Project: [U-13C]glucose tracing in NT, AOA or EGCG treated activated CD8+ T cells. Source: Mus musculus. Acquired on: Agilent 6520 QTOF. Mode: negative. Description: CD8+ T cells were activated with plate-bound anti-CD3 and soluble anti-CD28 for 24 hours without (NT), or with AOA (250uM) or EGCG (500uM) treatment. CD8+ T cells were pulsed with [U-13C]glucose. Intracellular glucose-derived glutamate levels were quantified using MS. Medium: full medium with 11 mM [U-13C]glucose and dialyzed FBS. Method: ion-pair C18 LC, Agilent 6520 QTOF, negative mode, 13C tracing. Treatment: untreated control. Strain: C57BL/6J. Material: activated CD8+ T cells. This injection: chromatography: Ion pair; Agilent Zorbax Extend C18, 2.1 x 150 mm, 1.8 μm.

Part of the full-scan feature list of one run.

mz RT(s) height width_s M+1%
637.148 397 1.6e4 2 48
635.143 397 1.2e4 2 41
313.097 397 9.1e3 2 -
641.160 397 5.8e3 2 62
659.130 397 5.4e3 2 62
428.041 398 1.4e4 3 35
404.053 398 1.2e4 2 21
406.059 398 7.8e3 3 32
430.047 398 6.2e3 3 -
382.075 398 5.2e3 2 26
426.035 398 2.4e4 3 -
194.946 399 5.3e4 7 -
176.936 399 2.9e4 7 -
216.028 399 9.5e3 3 16
434.864 399 9.1e3 7 -
118.051 400 1.7e4 3 -
238.011 400 6.7e3 2 -
216.928 400 2.1e4 6 -
456.845 400 6.2e3 7 -
336.887 400 1.1e4 8 -
164.956 401 1.3e4 5 -
576.804 401 5.3e3 5 -
198.917 401 7.2e3 6 -
554.823 401 6.4e3 7 -
96.970 403 1.2e5 7 -
78.959 403 2.5e4 7 -
112.986 403 1.6e5 8 -
174.948 403 9.3e3 6 -
68.996 403 3.8e4 8 -
314.905 403 1.8e4 7 -
232.013 406 1.0e4 5 -
292.066 406 7.6e3 3 -
287.050 406 1.8e4 3 -
291.063 406 1.0e4 3 -
90.047 406 5.1e3 3 -
132.030 406 6.4e5 3 18
134.037 406 2.9e5 3 -
136.044 406 7.8e4 3 3
230.007 406 2.1e4 4 -
289.056 406 1.7e4 3 -
88.040 406 1.2e4 3 -
115.004 406 1.0e4 3 -
288.053 406 6.5e3 3 -
135.040 407 2.0e5 3 -
290.060 407 1.4e4 4 -
233.017 407 6.6e3 4 -
251.989 407 1.6e4 6 -
253.995 407 8.2e3 5 -
254.999 408 5.8e3 6 -
314.119 408 5.3e3 2 18
78.959 410 1.8e4 4 -
174.948 410 9.0e3 3 -
112.986 410 1.6e5 5 -
96.969 410 9.3e4 4 -
164.957 410 6.6e3 3 -
189.051 411 6.7e3 2 20
172.000 411 6.0e3 4 -
306.076 411 2.5e4 2 22
308.083 411 1.5e4 2 35
265.021 412 1.1e4 1 9
310.089 412 5.6e3 2 -
243.039 412 5.3e4 2 -
574.185 412 2.0e4 1 30
357.050 412 1.4e4 2 11
313.112 412 1.1e4 2 15
1033.988 412 4.8e3 15 27
576.192 412 1.3e4 1 41
405.143 412 1.2e4 2 18
544.175 412 4.6e3 2 37
145.062 413 3.2e5 2 6
127.051 413 1.2e4 2 -
237.092 413 1.4e6 6 10
475.191 415 4.4e5 6 21
104.035 415 7.7e3 2 -
751.235 417 6.0e3 8 -
251.063 417 5.3e3 3 -
335.069 418 2.3e5 10 10
410.099 418 9.7e3 9 -
497.172 419 8.3e4 10 20
412.115 419 9.8e3 4 13
757.252 420 1.2e4 6 -
305.078 420 7.0e3 5 -
617.128 421 6.2e3 3 22
357.048 421 1.9e4 3 11
131.046 422 1.1e5 3 -
229.023 422 2.5e4 2 7
132.043 422 6.8e3 1 -
114.020 422 5.2e3 2 -
251.003 422 8.7e3 2 -
579.207 422 8.2e3 2 26
285.081 422 7.2e3 2 -
251.061 422 5.8e3 4 -
388.149 423 1.4e4 2 17
345.079 423 1.2e4 3 15
494.194 423 2.4e4 3 22
295.081 424 5.1e3 3 -
302.101 424 1.5e5 2 10
305.111 424 6.0e4 2 8
357.081 424 3.2e4 3 7
242.080 424 2.2e4 2 11
292.072 424 1.1e4 3 12
245.089 424 9.0e3 2 -
370.088 424 7.2e3 3 12
354.072 424 7.7e4 3 11
194.946 427 1.5e4 8 -
78.959 427 1.4e4 39 -
96.969 427 7.3e4 44 -
176.936 427 8.1e3 8 -
174.949 429 9.4e3 8 -
314.905 429 4.8e3 6 -
216.928 429 8.3e3 7 -
164.956 429 8.2e3 8 -
274.104 431 7.0e3 2 18
291.076 432 6.2e3 3 -
334.007 432 5.9e3 2 -
292.080 433 9.6e4 2 4
312.025 433 1.8e4 3 8
214.048 433 1.0e5 3 7
217.058 433 4.5e4 3 -
315.035 433 7.9e3 2 7
397.113 434 8.0e3 2 15
313.134 434 9.9e3 3 -
168.043 435 6.4e4 6 5
594.195 435 8.7e3 4 21
228.064 435 2.0e5 5 7
218.035 436 1.1e4 8 -
280.035 436 6.6e4 7 -
646.166 436 1.1e4 4 22
829.232 436 6.1e3 3 23
195.032 442 1.2e4 20 -
193.026 442 2.6e4 18 23
225.062 442 2.4e5 3 8
215.033 442 1.1e5 3 6
179.056 442 2.2e4 3 9
367.105 442 1.3e4 3 17
132.030 442 9.2e3 10 -
231.081 442 7.6e3 3 -
196.036 442 7.2e3 16 -
277.033 442 4.9e4 3 8
237.091 442 9.6e3 3 13
359.119 442 5.5e3 2 16
191.019 443 1.4e4 16 23
68.996 445 4.0e4 77 -
140.011 445 2.6e4 8 -
112.986 446 1.8e5 77 -
237.988 446 1.0e4 7 -
116.928 448 5.0e3 41 -
216.927 449 4.7e3 26 -
280.042 450 6.1e3 2 -
389.125 451 5.8e3 6 -
451.124 452 1.1e4 8 -
248.963 465 8.3e3 5 -
287.096 465 5.9e3 5 17
1033.988 465 5.2e3 33 26
271.081 465 2.2e4 5 9
347.216 465 1.0e4 3 19
241.091 465 1.0e4 6 -
445.192 465 9.4e3 4 18
619.303 465 7.7e3 3 27
131.082 465 6.4e3 4 -
383.192 465 6.3e3 4 17
521.327 465 6.3e3 3 29
173.104 466 1.2e5 4 8
369.198 466 1.3e4 4 17
401.090 466 7.2e3 5 14
293.062 466 8.5e3 5 -
252.038 471 4.9e3 2 12
154.062 471 5.7e4 3 8
268.055 471 6.5e3 3 12
145.098 472 1.2e4 2 9
164.956 474 4.9e3 16 -
265.043 482 6.7e3 22 -
195.032 484 7.1e3 5 -
193.026 484 1.5e4 5 -
191.019 484 8.4e3 5 -
633.126 484 7.4e3 4 45
611.145 484 8.3e4 3 37
617.163 484 3.7e4 3 56
635.132 484 9.7e3 4 47
613.152 484 1.1e5 3 49
427.086 487 1.7e4 2 36
429.091 487 7.3e3 3 40
425.081 487 2.5e4 3 25
336.069 491 1.8e4 5 -
333.059 491 7.0e3 5 13
102.937 495 6.3e3 2 -
340.858 495 5.2e3 2 13
190.928 496 7.6e3 2 6
308.904 496 5.3e3 2 18
304.909 497 9.1e3 3 23
420.888 497 4.6e3 2 38
159.980 498 1.1e4 11 -
388.938 498 7.5e3 8 -
386.939 498 1.4e4 7 -
340.946 498 8.4e3 8 -
322.941 498 8.3e3 10 -
387.940 498 6.8e3 7 -
226.966 499 5.0e3 11 -
158.978 499 6.6e4 10 -
500.919 499 5.1e3 7 -
